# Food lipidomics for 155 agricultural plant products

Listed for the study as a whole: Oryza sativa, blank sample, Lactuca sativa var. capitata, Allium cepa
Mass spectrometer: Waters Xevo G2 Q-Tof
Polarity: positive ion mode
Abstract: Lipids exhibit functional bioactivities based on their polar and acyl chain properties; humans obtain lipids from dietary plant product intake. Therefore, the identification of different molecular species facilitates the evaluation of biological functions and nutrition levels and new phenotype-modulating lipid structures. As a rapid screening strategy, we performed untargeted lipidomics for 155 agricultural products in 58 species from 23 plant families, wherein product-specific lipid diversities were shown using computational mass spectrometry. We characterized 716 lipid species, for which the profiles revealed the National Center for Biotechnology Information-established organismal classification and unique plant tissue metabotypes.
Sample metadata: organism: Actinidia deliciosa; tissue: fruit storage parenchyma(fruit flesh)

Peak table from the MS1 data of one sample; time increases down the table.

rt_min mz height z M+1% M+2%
7.05 545.465 9.3e2 - - -
7.05 944.740 4.2e2 - - -
7.05 954.800 4.1e2 - - -
7.05 171.150 6.0e2 - - -
7.05 714.492 3.8e2 - - -
7.05 156.137 2.5e2 - - -
7.06 188.958 6.7e2 - - -
7.06 892.733 4.9e2 - - -
7.06 955.808 4.3e2 - - -
7.06 907.771 4.3e2 - - -
7.06 697.483 3.8e2 - - -
7.06 980.794 3.2e2 - - -
7.06 301.214 2.8e2 - - -
7.06 881.760 2.6e2 - - -
7.07 149.930 6.5e2 - - -
7.07 170.126 6.1e2 - - -
7.07 869.670 3.8e2 - - -
7.07 125.103 6.4e2 - - -
7.07 889.764 3.9e2 - - -
7.07 954.821 3.6e2 - - -
7.07 907.732 3.2e2 - - -
7.07 893.771 3.1e2 - - -
7.08 427.368 5.2e2 - - -
7.08 934.759 5.1e2 - - -
7.08 885.628 5.0e2 - - -
7.08 838.694 4.8e2 1 52 -
7.08 118.086 4.2e2 - - -
7.08 712.506 3.6e2 - - -
7.08 128.110 3.6e2 - - -
7.08 915.755 2.9e2 - - -
7.08 958.818 2.4e2 - - -
7.08 171.144 4.3e2 - - -
7.08 871.547 3.3e2 - - -
7.08 690.496 3.2e2 - - -
7.08 757.559 2.5e2 - - -
7.08 892.760 7.4e2 - - -
7.08 183.148 4.5e2 - - -
7.08 167.032 4.0e2 - - -
7.08 111.094 3.5e2 - - -
7.08 786.615 3.3e2 - - -
